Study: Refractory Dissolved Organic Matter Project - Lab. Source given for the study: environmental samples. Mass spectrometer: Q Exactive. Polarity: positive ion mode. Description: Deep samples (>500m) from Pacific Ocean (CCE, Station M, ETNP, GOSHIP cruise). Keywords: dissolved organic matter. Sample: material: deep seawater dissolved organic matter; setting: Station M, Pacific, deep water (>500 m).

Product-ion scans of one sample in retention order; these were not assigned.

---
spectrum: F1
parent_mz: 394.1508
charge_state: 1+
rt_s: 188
peaks:
  55.9435: 21
  139.1371: 22
  205.8755: 21
  331.1317: 36
  345.1082: 25
  349.1422: 44
  363.1216: 73
  363.1584: 51
  377.1354: 44
  377.1729: 100

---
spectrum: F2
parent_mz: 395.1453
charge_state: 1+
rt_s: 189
peaks:
  394.2233: 100
  395.0903: 6
  395.1386: 23
  395.1821: 56
  395.2245: 37

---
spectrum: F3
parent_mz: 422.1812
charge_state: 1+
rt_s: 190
peaks:
  81.0901: 6
  321.1106: 6
  360.1501: 7
  363.1545: 8
  377.1365: 6
  391.1522: 14
  405.1278: 6
  405.1668: 20
  405.2095: 7
  422.1823: 100

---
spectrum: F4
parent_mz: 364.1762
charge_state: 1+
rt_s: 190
peaks:
  194.1174: 3
  305.1138: 3
  305.1509: 4
  315.1354: 2
  319.1306: 4
  333.1123: 6
  333.1473: 6
  347.1255: 6
  347.1629: 10
  364.1768: 100

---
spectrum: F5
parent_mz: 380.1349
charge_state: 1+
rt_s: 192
peaks:
  321.1449: 28
  331.1289: 27
  349.1006: 26
  349.1372: 54
  352.1413: 22
  362.1963: 21
  363.1195: 21
  363.1558: 82
  363.1947: 21
  380.1346: 100

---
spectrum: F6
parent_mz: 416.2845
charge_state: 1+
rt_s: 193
peaks:
  416.1734: 27
  416.2097: 100
  416.2464: 28

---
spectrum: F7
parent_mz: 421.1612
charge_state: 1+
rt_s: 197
peaks:
  66.9009: 68
  95.9752: 59
  132.8205: 59
  197.8328: 62
  236.0381: 63
  247.2676: 67
  319.8996: 65
  353.8297: 59
  389.1338: 73
  403.1480: 100

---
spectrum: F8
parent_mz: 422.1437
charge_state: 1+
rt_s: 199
peaks:
  57.0512: 39
  80.8869: 40
  149.1931: 41
  158.0986: 44
  202.9178: 48
  206.0367: 44
  308.8394: 41
  405.1690: 100

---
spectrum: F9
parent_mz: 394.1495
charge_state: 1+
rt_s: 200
peaks:
  377.1339: 97
  377.1719: 100

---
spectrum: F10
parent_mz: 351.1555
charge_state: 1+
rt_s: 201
peaks:
  291.1314: 3
  319.1291: 6
  333.1465: 7
  333.1832: 3
  351.1577: 100

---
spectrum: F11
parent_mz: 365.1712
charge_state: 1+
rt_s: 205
peaks:
  333.1458: 3
  347.1607: 4
  365.1715: 100

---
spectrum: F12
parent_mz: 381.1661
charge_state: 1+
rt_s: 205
peaks:
  363.1552: 9
  381.1670: 100

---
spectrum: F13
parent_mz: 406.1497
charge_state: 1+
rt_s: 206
peaks:
  117.9353: 31
  303.1013: 31
  329.8846: 30
  333.1460: 51
  347.1253: 49
  357.1418: 30
  375.1186: 62
  375.1570: 90
  389.1338: 91
  389.1740: 100

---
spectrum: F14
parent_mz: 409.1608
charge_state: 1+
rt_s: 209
peaks:
  408.2363: 4
  409.1045: 28
  409.1561: 35
  409.1991: 100
  409.2434: 29

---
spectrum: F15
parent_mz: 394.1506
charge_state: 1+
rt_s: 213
peaks:
  317.1107: 28
  321.1458: 28
  335.1229: 45
  335.1606: 34
  345.1085: 26
  349.1388: 29
  363.1185: 58
  363.1558: 83
  377.1385: 73
  377.1730: 100

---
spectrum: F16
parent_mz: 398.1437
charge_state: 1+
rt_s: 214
peaks:
  320.1149: 91
  338.1282: 70
  338.1545: 71
  348.1093: 49
  348.1456: 47
  366.1136: 100
  366.1503: 71
  380.1271: 98
  380.1750: 80
  380.2148: 75

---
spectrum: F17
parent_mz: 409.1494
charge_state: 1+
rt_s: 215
peaks:
  62.9406: 74
  171.8224: 72
  173.8214: 73
  182.8417: 83
  191.9073: 87
  216.8688: 77
  262.1403: 84
  287.9987: 76
  391.1513: 100

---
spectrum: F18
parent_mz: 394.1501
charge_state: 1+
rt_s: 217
peaks:
  316.1188: 29
  320.1154: 27
  330.1356: 30
  334.1259: 50
  344.1101: 36
  348.1418: 46
  362.1282: 63
  362.1986: 26
  376.1418: 100
  376.1787: 51

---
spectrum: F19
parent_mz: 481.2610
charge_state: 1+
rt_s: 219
peaks:
  374.1229: 1
  403.1536: 1
  404.1326: 1
  418.1916: 1
  431.1465: 1
  449.1531: 3
  463.1666: 2
  463.2163: 1
  464.1772: 1
  481.2643: 100

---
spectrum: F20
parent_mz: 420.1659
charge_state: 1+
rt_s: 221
peaks:
  329.1086: 23
  343.1257: 33
  347.1215: 24
  361.1385: 42
  375.1573: 39
  385.1289: 21
  389.1326: 96
  389.1735: 27
  403.1461: 100
  403.1886: 37

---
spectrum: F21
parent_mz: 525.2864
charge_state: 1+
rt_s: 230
peaks:
  507.1931: 5
  525.2933: 100

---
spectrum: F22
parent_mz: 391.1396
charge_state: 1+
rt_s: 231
peaks:
  331.1286: 58
  345.1395: 38
  359.1248: 100
  359.1634: 77
  363.1601: 38
  373.1379: 76
  373.1778: 66

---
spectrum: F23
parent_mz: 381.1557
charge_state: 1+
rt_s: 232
peaks:
  222.1707: 36
  321.1419: 53
  326.3326: 38
  334.7399: 35
  346.6550: 39
  349.1408: 65
  349.1764: 43
  360.3308: 34
  363.1142: 38
  363.1561: 100

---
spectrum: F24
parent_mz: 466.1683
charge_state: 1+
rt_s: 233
peaks:
  55.9898: 61
  86.1158: 62
  106.9330: 100
  144.0031: 63
  146.0034: 68
  185.0220: 61
  213.0056: 62
  237.0298: 61
  290.8204: 72
  461.3377: 65

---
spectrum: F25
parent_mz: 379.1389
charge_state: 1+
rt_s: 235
peaks:
  301.1178: 5
  305.1154: 4
  305.1499: 4
  319.1274: 10
  333.1428: 7
  347.1225: 14
  347.1548: 15
  361.1430: 13
  361.1748: 12
  379.1437: 100

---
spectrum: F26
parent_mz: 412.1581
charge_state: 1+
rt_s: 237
peaks:
  321.1141: 53
  335.1252: 62
  338.1604: 99
  349.1417: 43
  352.1784: 50
  363.1246: 45
  381.1361: 69
  394.1841: 100
  395.1561: 77
  395.1913: 70

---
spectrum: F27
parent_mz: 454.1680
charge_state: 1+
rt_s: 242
peaks:
  65.9354: 67
  107.0247: 63
  127.1263: 65
  174.2254: 68
  193.0019: 64
  221.8912: 74
  237.9883: 100
  257.8479: 60
  257.8718: 69
  318.8890: 78

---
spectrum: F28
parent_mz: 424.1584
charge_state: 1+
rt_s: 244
peaks:
  55.8925: 75
  62.9994: 85
  106.0844: 83
  127.1261: 78
  141.9153: 78
  158.0846: 94
  160.8466: 88
  191.9209: 100
  337.0123: 80
  356.0991: 85

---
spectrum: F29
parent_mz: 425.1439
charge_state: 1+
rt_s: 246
peaks:
  55.0653: 10
  107.0816: 11
  108.8555: 10
  110.0324: 10
  130.9801: 12
  185.1057: 11
  196.7920: 10
  266.8913: 13
  341.1736: 12
  425.1382: 100

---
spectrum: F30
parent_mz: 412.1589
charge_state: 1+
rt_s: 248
peaks:
  338.1594: 43
  352.1328: 61
  353.1417: 90
  366.1849: 57
  376.2129: 56
  380.1338: 65
  394.1832: 100
  394.2254: 100
  395.1761: 89
  395.2268: 98

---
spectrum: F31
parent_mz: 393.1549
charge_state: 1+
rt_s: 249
peaks:
  333.1014: 5
  333.1429: 8
  347.1567: 7
  361.1395: 18
  361.1748: 6
  365.1641: 5
  375.1504: 12
  375.1906: 7
  383.9980: 5
  393.1601: 100

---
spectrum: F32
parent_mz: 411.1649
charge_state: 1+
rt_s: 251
peaks:
  108.0508: 10
  123.8529: 8
  219.2429: 8
  260.0794: 7
  290.1786: 9
  293.6907: 7
  337.1202: 14
  360.1446: 7
  393.1170: 9
  411.1666: 100

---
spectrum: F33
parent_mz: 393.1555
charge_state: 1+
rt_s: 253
peaks:
  315.1316: 31
  329.1419: 27
  333.1074: 25
  333.1462: 58
  343.1281: 25
  347.1560: 35
  361.1418: 100
  361.1772: 28
  375.1511: 47
  375.1938: 42

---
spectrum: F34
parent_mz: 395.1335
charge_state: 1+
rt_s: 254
peaks:
  168.0769: 40
  180.0290: 45
  253.8243: 49
  259.2206: 39
  307.1755: 43
  359.1576: 45
  363.1573: 100
  367.1547: 73
  377.1702: 72
  377.2112: 59

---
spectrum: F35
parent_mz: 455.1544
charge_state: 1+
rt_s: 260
peaks:
  148.0726: 7
  150.0184: 8
  152.9178: 6
  156.8402: 6
  196.0112: 6
  314.3440: 6
  350.1638: 6
  418.4761: 6
  423.1806: 6
  455.1547: 100

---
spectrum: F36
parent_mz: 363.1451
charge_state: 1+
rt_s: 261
peaks:
  257.1152: 26
  285.1139: 28
  289.1169: 23
  303.1325: 76
  317.1431: 53
  331.1289: 100
  331.1655: 43
  345.1423: 73
  345.1813: 35
  346.1277: 23

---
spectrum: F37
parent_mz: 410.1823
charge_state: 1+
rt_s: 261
peaks:
  59.9947: 81
  78.9688: 98
  200.9149: 92
  227.7978: 92
  231.9154: 100
  276.2442: 91

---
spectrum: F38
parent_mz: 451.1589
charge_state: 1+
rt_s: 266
peaks:
  345.1387: 4
  359.1579: 3
  373.1408: 4
  377.1707: 4
  391.1430: 5
  419.1433: 6
  419.1812: 6
  433.1544: 6
  433.1942: 4
  451.1609: 100

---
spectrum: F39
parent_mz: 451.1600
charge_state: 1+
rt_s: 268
peaks:
  345.1422: 4
  363.1564: 4
  373.1369: 6
  389.1636: 4
  391.1522: 5
  419.1455: 7
  419.1886: 8
  423.1795: 4
  433.1512: 9
  451.1624: 100

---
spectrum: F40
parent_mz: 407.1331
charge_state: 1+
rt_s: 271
peaks:
  347.1232: 6
  347.1627: 9
  361.1259: 6
  375.1148: 5
  375.1569: 13
  389.1214: 7
  389.1697: 10
  407.1280: 100

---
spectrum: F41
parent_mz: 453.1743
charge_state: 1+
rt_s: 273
peaks:
  56.0416: 5
  149.0948: 5
  188.0655: 5
  212.7901: 5
  231.0019: 5
  315.7998: 5
  387.4667: 5
  420.1577: 6
  431.2875: 5
  453.1763: 100

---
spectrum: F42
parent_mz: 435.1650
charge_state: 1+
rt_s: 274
peaks:
  357.1441: 5
  361.1770: 3
  375.1549: 8
  385.1391: 4
  389.1707: 4
  403.1456: 8
  403.1866: 3
  417.1585: 9
  417.2037: 4
  435.1710: 100

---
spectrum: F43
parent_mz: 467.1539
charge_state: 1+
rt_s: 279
peaks:
  171.8197: 54
  171.8994: 56
  186.1458: 54
  198.8351: 54
  339.4036: 53
  395.3162: 55
  417.1299: 79
  421.1587: 54
  435.1308: 100
  449.1445: 89

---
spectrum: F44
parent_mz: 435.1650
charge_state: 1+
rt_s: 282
peaks:
  343.1259: 4
  357.1361: 5
  361.1375: 3
  375.1543: 6
  389.1653: 4
  403.1463: 9
  403.1897: 4
  417.1572: 7
  417.2045: 4
  435.1707: 100

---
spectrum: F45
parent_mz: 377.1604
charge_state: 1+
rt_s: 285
peaks:
  271.1336: 41
  313.1462: 35
  317.1117: 38
  317.1497: 67
  345.1078: 40
  345.1457: 100
  359.1575: 84

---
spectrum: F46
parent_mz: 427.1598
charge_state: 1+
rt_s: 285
peaks:
  50.9189: 65
  197.8380: 83
  271.1331: 55
  277.0630: 59
  360.9250: 57
  381.0638: 61
  381.1329: 85
  381.1744: 100
  399.1493: 57
  409.1373: 90

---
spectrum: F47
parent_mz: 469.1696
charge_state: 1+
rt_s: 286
peaks:
  124.9590: 5
  238.1071: 3
  251.1102: 3
  382.9657: 3
  401.1828: 3
  413.9445: 3
  425.1468: 6
  437.1614: 9
  451.1689: 3
  469.1698: 100

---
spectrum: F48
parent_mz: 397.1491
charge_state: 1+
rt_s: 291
peaks:
  211.0941: 12
  319.1261: 10
  323.1298: 10
  333.1421: 13
  337.1475: 15
  351.1650: 12
  365.1390: 14
  365.1800: 15
  379.1537: 14
  397.1535: 100

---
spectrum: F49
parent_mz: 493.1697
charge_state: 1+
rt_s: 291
peaks:
  152.8524: 3
  247.2600: 2
  335.3789: 2
  431.1727: 4
  433.2014: 2
  447.1762: 3
  449.1824: 4
  461.1919: 4
  475.1651: 6
  493.1709: 100

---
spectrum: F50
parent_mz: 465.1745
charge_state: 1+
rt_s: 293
peaks:
  142.0863: 24
  214.1205: 22
  311.0020: 24
  391.1507: 48
  403.1339: 22
  403.1731: 32
  405.1629: 50
  433.1115: 52
  433.1614: 69
  447.1701: 100

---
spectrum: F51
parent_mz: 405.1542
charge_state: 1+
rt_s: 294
peaks:
  82.0987: 2
  327.1261: 2
  327.1620: 2
  327.8072: 2
  345.1417: 3
  359.1600: 2
  373.1404: 5
  387.1472: 3
  387.1917: 2
  405.1556: 100

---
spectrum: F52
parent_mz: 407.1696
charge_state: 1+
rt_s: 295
peaks:
  329.1412: 5
  333.1405: 5
  347.1195: 5
  347.1582: 9
  361.1708: 6
  363.1423: 5
  375.1086: 7
  375.1535: 16
  389.1624: 8
  407.1722: 100

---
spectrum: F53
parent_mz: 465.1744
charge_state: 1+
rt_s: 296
peaks:
  208.0959: 33
  387.1509: 41
  403.1766: 34
  405.1674: 57
  419.1819: 34
  421.1478: 58
  433.1551: 71
  433.2023: 46
  447.1261: 33
  447.1683: 100

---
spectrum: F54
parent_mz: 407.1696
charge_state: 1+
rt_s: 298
peaks:
  329.1431: 4
  333.1437: 4
  343.1569: 4
  347.1579: 5
  361.1716: 4
  363.1446: 4
  375.1548: 11
  375.1939: 5
  389.1685: 9
  407.1733: 100

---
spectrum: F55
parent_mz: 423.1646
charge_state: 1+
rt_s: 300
peaks:
  57.0166: 2
  100.9918: 2
  132.0017: 2
  156.8717: 2
  165.9117: 2
  205.8073: 2
  371.7216: 3
  379.1362: 4
  391.0978: 3
  423.1693: 100

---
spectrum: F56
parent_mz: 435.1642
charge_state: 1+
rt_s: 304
peaks:
  373.1658: 2
  375.1565: 2
  389.1705: 2
  391.1362: 2
  391.1764: 2
  403.1468: 2
  403.1863: 2
  417.1578: 3
  417.2083: 2
  435.1674: 100

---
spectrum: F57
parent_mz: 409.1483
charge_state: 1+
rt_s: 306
peaks:
  377.1288: 4
  377.1733: 4
  409.1434: 100

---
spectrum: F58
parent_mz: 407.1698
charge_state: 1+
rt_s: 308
peaks:
  315.1239: 5
  329.1422: 6
  333.1374: 6
  347.1587: 7
  375.1562: 10
  389.1634: 8
  407.1756: 100

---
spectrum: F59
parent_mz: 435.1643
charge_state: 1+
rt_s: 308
peaks:
  357.1353: 2
  373.1233: 1
  373.1647: 2
  375.1565: 2
  391.1365: 2
  391.1768: 2
  403.1471: 3
  403.1897: 2
  417.1517: 3
  435.1672: 100

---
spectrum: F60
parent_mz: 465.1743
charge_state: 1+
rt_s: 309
peaks:
  433.1534: 100

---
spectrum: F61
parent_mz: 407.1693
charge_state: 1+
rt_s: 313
peaks:
  311.1293: 3
  329.1368: 5
  347.1597: 5
  375.1560: 6
  389.1666: 5
  407.1731: 100

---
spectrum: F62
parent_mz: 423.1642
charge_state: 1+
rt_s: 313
peaks:
  285.1094: 3
  345.1343: 4
  349.1342: 3
  359.1478: 3
  363.1446: 3
  379.1379: 4
  391.0988: 4
  391.1461: 4
  405.1564: 6
  423.1668: 100

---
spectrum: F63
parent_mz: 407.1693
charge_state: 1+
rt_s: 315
peaks:
  301.1452: 4
  315.1218: 4
  329.1423: 4
  347.1548: 7
  363.1375: 4
  375.1548: 8
  389.1656: 8
  407.1732: 100

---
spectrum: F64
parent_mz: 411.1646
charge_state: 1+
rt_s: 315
peaks:
  333.1474: 7
  337.1412: 7
  351.1560: 7
  361.1428: 6
  365.1354: 6
  367.1349: 7
  379.1585: 11
  393.1643: 7
  393.2092: 7
  411.1668: 100

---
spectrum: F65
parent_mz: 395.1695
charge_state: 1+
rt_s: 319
peaks:
  257.1160: 19
  289.1051: 16
  299.1277: 17
  303.1236: 17
  317.1391: 23
  335.1582: 17
  345.1321: 17
  363.1526: 26
  377.1620: 24
  395.1739: 100

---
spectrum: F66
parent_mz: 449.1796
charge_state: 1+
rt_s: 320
peaks:
  357.1444: 43
  387.1780: 50
  389.1743: 73
  403.1377: 50
  403.1901: 66
  405.1537: 83
  405.1920: 72
  417.1181: 68
  417.1614: 72
  431.1736: 100

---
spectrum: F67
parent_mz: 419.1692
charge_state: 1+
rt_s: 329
peaks:
  313.1469: 2
  327.1270: 2
  341.1416: 3
  359.1175: 2
  359.1544: 4
  373.1688: 3
  375.1441: 2
  387.1515: 4
  401.1631: 5
  419.1723: 100

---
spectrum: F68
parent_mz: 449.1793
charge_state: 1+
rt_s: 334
peaks:
  405.1458: 100
  431.1707: 93

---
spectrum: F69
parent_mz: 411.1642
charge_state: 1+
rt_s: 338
peaks:
  253.1198: 16
  273.1111: 10
  287.1288: 9
  333.1311: 10
  337.1418: 10
  351.1555: 13
  365.1779: 8
  379.1566: 12
  393.1558: 10
  411.1676: 100

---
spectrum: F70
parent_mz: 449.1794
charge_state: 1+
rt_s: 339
peaks:
  361.1674: 35
  373.1253: 32
  375.1571: 44
  387.1802: 34
  389.1681: 66
  405.1489: 85
  417.1229: 41
  417.1642: 42
  431.1306: 31
  431.1728: 100

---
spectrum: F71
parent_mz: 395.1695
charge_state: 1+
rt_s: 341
peaks:
  257.1171: 20
  271.1326: 20
  275.1262: 18
  299.1291: 17
  317.1404: 26
  335.1515: 17
  345.1364: 17
  363.1551: 20
  377.1574: 20
  395.1732: 100

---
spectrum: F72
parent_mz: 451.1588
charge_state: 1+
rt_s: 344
peaks:
  313.1452: 55
  359.1553: 52
  373.1754: 50
  375.1428: 66
  389.1592: 84
  391.1458: 86
  407.1658: 100
  419.1266: 90
  419.1826: 76
  433.1520: 83

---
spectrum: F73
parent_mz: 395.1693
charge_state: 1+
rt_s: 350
peaks:
  257.1165: 22
  271.1321: 21
  275.1264: 25
  285.1107: 20
  299.1268: 25
  303.1218: 24
  317.1379: 35
  363.1446: 21
  377.1578: 24
  395.1738: 100

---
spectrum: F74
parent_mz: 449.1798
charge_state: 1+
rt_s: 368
peaks:
  371.1514: 3
  375.1424: 3
  387.1763: 3
  389.1642: 2
  405.1452: 3
  405.1902: 3
  417.1557: 4
  431.1644: 4
  449.1819: 100

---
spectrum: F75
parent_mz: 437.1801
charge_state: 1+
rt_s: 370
peaks:
  299.1273: 5
  313.1433: 5
  327.1226: 4
  331.1550: 4
  345.1332: 5
  359.1495: 6
  377.1636: 5
  405.1562: 5
  419.1685: 5
  437.1832: 100

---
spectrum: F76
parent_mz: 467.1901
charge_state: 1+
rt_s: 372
peaks:
  423.1645: 81
  435.1685: 100

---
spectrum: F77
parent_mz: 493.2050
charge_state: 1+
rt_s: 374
peaks:
  415.1729: 4
  431.2061: 4
  449.1720: 8
  461.1434: 6
  461.1920: 7
  475.2009: 7
  493.2087: 100

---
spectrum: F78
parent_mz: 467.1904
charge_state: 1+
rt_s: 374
peaks:
  321.1358: 49
  405.1901: 82
  407.1357: 60
  421.1500: 53
  423.1625: 66
  423.2020: 70
  435.1270: 75
  435.1687: 84
  449.1404: 60
  449.1881: 100

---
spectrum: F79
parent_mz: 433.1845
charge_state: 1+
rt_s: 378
peaks:
  313.1430: 5
  323.1270: 5
  327.1586: 6
  337.1427: 5
  355.1531: 8
  373.1649: 8
  387.1797: 5
  401.1604: 6
  415.1721: 8
  433.1900: 100

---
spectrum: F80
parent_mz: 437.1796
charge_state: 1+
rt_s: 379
peaks:
  299.1276: 6
  317.1398: 5
  327.1235: 5
  341.1391: 5
  345.1346: 4
  359.1500: 7
  377.1611: 7
  405.1570: 6
  419.1665: 5
  437.1826: 100

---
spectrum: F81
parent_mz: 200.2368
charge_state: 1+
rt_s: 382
peaks:
  116.1429: 1
  176.0615: 1
  177.0694: 3
  195.0806: 1
  200.2367: 100

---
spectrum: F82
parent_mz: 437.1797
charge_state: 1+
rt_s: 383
peaks:
  285.1112: 4
  299.1273: 5
  313.1442: 5
  331.1550: 5
  359.1488: 7
  363.1440: 4
  377.1627: 6
  405.1532: 7
  419.1643: 5
  437.1814: 100

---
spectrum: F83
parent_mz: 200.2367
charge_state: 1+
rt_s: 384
peaks:
  116.1430: 1
  177.0695: 2
  200.2368: 100

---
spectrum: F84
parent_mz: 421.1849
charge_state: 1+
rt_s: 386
peaks:
  283.1317: 8
  315.1579: 9
  325.1423: 8
  329.1376: 8
  343.1533: 13
  361.1289: 8
  361.1645: 10
  389.1591: 9
  403.1736: 9
  421.1904: 100

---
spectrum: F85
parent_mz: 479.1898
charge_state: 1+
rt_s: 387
peaks:
  153.0537: 2
  359.1497: 2
  383.1499: 2
  417.1895: 4
  419.1772: 2
  435.1627: 2
  435.2072: 3
  447.1783: 11
  461.1763: 5
  479.1944: 100

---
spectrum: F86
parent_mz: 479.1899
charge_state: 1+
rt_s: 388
peaks:
  341.1378: 3
  355.1533: 2
  369.1351: 2
  417.1944: 2
  419.1725: 2
  435.1497: 3
  435.2055: 3
  447.1644: 6
  461.1791: 4
  479.1935: 100

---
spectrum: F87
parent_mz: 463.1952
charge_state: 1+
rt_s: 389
peaks:
  419.1616: 81
  431.1752: 95
  445.1828: 100

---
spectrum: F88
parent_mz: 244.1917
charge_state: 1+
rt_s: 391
peaks:
  220.0292: 46
  226.1790: 60
  229.1008: 100

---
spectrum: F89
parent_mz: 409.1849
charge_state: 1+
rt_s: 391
peaks:
  257.1162: 60
  271.1327: 85
  299.1270: 70
  313.1428: 88
  317.1385: 77
  331.1537: 100
  349.1281: 62
  359.1487: 60
  377.1184: 58
  377.1569: 64

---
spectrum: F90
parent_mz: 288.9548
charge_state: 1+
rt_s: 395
peaks:
  124.9994: 71
  162.9731: 87
  201.1271: 48
  215.1058: 50
  224.9652: 89
  229.0848: 61
  229.1212: 100
  243.1371: 87
  271.1306: 46
  279.0223: 94

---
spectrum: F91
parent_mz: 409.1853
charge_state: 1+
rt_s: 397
peaks:
  257.1170: 52
  271.1316: 76
  299.1266: 70
  313.1423: 67
  317.1375: 84
  331.1532: 100
  349.1672: 53
  359.1482: 70
  377.1625: 65
  391.1780: 52

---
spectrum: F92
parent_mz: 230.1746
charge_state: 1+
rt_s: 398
peaks:
  215.0850: 100

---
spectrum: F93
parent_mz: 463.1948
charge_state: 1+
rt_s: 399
peaks:
  325.1445: 52
  343.1531: 62
  367.1548: 48
  385.1660: 50
  401.1965: 63
  403.1784: 66
  419.1608: 83
  419.2120: 63
  431.1730: 75
  445.1853: 100

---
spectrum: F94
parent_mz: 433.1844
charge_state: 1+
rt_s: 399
peaks:
  313.1440: 6
  327.1595: 6
  341.1389: 6
  341.1747: 5
  355.1540: 9
  373.1652: 8
  387.1820: 6
  401.1595: 7
  415.1717: 8
  433.1878: 100

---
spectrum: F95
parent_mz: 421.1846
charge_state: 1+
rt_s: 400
peaks:
  283.1330: 7
  301.1432: 7
  315.1595: 8
  329.1392: 10
  343.1548: 11
  347.1512: 6
  361.1643: 8
  389.1558: 8
  403.1719: 10
  421.1878: 100

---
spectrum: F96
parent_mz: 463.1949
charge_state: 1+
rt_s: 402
peaks:
  297.1505: 44
  343.1577: 53
  367.1552: 54
  385.1663: 47
  389.1576: 46
  403.1805: 45
  419.1602: 59
  419.2136: 54
  431.1721: 100
  445.1832: 96

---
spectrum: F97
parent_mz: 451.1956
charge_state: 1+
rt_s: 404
peaks:
  313.1442: 100
  331.1552: 71
  341.1397: 71
  355.1551: 75
  359.1499: 68
  373.1656: 98
  377.1589: 67
  391.1826: 76
  419.1748: 95
  433.1881: 83

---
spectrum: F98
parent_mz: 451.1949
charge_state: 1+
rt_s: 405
peaks:
  313.1437: 78
  331.1552: 75
  341.1376: 79
  355.1534: 78
  359.1493: 93
  373.1636: 100
  391.1788: 88
  407.1633: 69
  419.1730: 86
  433.1850: 86

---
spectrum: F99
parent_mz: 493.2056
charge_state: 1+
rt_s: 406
peaks:
  327.1256: 47
  337.1448: 46
  355.1550: 58
  383.1492: 46
  449.1679: 61
  449.2286: 46
  461.1881: 100
  475.1910: 78

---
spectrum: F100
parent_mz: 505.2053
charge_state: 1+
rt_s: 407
peaks:
  177.0897: 2
  319.1647: 2
  367.1529: 2
  367.1913: 2
  443.2049: 3
  461.1784: 3
  461.2181: 2
  473.1888: 4
  487.1902: 4
  505.2107: 100

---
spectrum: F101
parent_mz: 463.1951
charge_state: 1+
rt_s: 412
peaks:
  325.1433: 3
  343.1552: 3
  371.1479: 3
  385.1641: 3
  389.1577: 2
  403.1744: 4
  419.2071: 3
  431.1718: 5
  445.1812: 4
  463.2004: 100

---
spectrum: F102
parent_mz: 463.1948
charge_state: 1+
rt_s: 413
peaks:
  325.1423: 3
  343.1537: 3
  357.1707: 3
  371.1483: 3
  385.1612: 3
  389.1566: 3
  403.1764: 3
  431.1703: 5
  445.1805: 4
  463.2004: 100

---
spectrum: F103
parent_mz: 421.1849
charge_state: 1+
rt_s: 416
peaks:
  283.1339: 7
  301.1455: 7
  311.1297: 7
  325.1460: 8
  329.1408: 8
  343.1564: 11
  361.1684: 10
  389.1575: 10
  403.1743: 8
  421.1873: 100

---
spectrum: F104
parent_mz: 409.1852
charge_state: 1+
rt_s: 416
peaks:
  257.1165: 72
  271.1318: 100
  299.1279: 77
  303.1589: 69
  313.1438: 68
  317.1393: 100
  331.1552: 99
  359.1509: 77
  377.1602: 94
  391.1768: 82

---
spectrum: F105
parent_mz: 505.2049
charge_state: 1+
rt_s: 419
peaks:
  109.0647: 2
  315.1223: 2
  319.1660: 2
  339.1608: 2
  443.2090: 2
  461.2219: 3
  473.1808: 4
  487.2000: 3
  487.2443: 2
  505.2089: 100

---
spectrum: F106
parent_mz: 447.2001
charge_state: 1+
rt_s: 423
peaks:
  309.1476: 70
  323.1637: 67
  327.1592: 74
  341.1422: 68
  341.1724: 74
  355.1531: 82
  369.1692: 100
  387.1822: 89
  415.1749: 98
  429.1869: 85

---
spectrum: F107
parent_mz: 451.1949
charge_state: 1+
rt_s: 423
peaks:
  313.1443: 7
  331.1549: 5
  341.1399: 7
  355.1555: 5
  359.1514: 6
  373.1639: 7
  391.1783: 5
  419.1676: 6
  433.1810: 6
  451.2010: 100

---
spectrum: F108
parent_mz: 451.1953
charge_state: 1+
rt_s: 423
peaks:
  313.1437: 5
  331.1552: 5
  341.1388: 6
  345.1700: 5
  359.1500: 8
  373.1666: 7
  391.1796: 5
  419.1707: 6
  433.1853: 6
  451.2007: 100

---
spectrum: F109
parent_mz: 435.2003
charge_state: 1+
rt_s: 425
peaks:
  315.1276: 58
  325.1432: 74
  329.1747: 71
  339.1594: 67
  343.1545: 78
  357.1705: 100
  361.1657: 61
  375.1839: 64
  403.1773: 77
  417.1905: 72

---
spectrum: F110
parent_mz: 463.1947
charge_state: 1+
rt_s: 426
peaks:
  325.1449: 3
  353.1378: 2
  367.1547: 2
  371.1462: 2
  385.2024: 2
  403.1740: 3
  419.2095: 3
  431.1699: 4
  445.1798: 3
  463.1974: 100

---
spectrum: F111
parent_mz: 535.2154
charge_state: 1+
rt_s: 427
peaks:
  163.0741: 2
  181.0853: 2
  243.1374: 3
  329.1395: 2
  475.1945: 3
  491.2319: 4
  503.1931: 4
  517.2114: 4
  517.2535: 3
  535.2173: 100

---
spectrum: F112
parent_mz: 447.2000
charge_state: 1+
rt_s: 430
peaks:
  301.1411: 90
  309.1499: 55
  327.1609: 70
  341.1770: 63
  355.1561: 68
  369.1719: 100
  373.1669: 59
  387.1836: 73
  415.1758: 67
  429.1871: 72

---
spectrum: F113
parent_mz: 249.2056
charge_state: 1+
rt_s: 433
peaks:
  189.0903: 64
  189.1266: 40
  193.0992: 35
  207.1175: 39
  221.0966: 84
  221.1323: 80
  229.0643: 100
  234.1026: 54
  234.1400: 37
  243.0798: 61

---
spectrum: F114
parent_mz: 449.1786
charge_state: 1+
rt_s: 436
peaks:
  311.1638: 4
  329.1382: 4
  339.1586: 4
  343.1541: 4
  371.1843: 4
  389.1592: 5
  405.1869: 4
  417.1485: 5
  431.2106: 4
  449.1735: 100

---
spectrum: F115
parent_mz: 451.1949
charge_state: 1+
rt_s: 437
peaks:
  299.1281: 6
  313.1437: 6
  327.1597: 5
  331.1550: 6
  341.1387: 7
  355.1542: 5
  373.1647: 6
  419.1718: 7
  433.1810: 5
  451.1994: 100

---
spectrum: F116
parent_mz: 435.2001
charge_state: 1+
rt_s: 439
peaks:
  297.1490: 70
  311.1640: 57
  325.1432: 66
  329.1385: 58
  339.1597: 54
  343.1546: 81
  357.1708: 100
  375.1821: 78
  403.1760: 88
  417.1913: 78

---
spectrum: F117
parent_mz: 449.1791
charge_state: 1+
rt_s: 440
peaks:
  297.1494: 63
  311.1282: 62
  339.1603: 79
  343.1550: 59
  371.1479: 61
  371.1862: 74
  375.1803: 60
  389.1564: 59
  405.1879: 62
  417.1469: 100

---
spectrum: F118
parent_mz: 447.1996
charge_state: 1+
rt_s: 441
peaks:
  309.1498: 5
  327.1602: 5
  341.1763: 6
  355.1550: 6
  369.1709: 7
  387.1801: 6
  401.1949: 5
  415.1741: 7
  429.1854: 7
  447.2060: 100
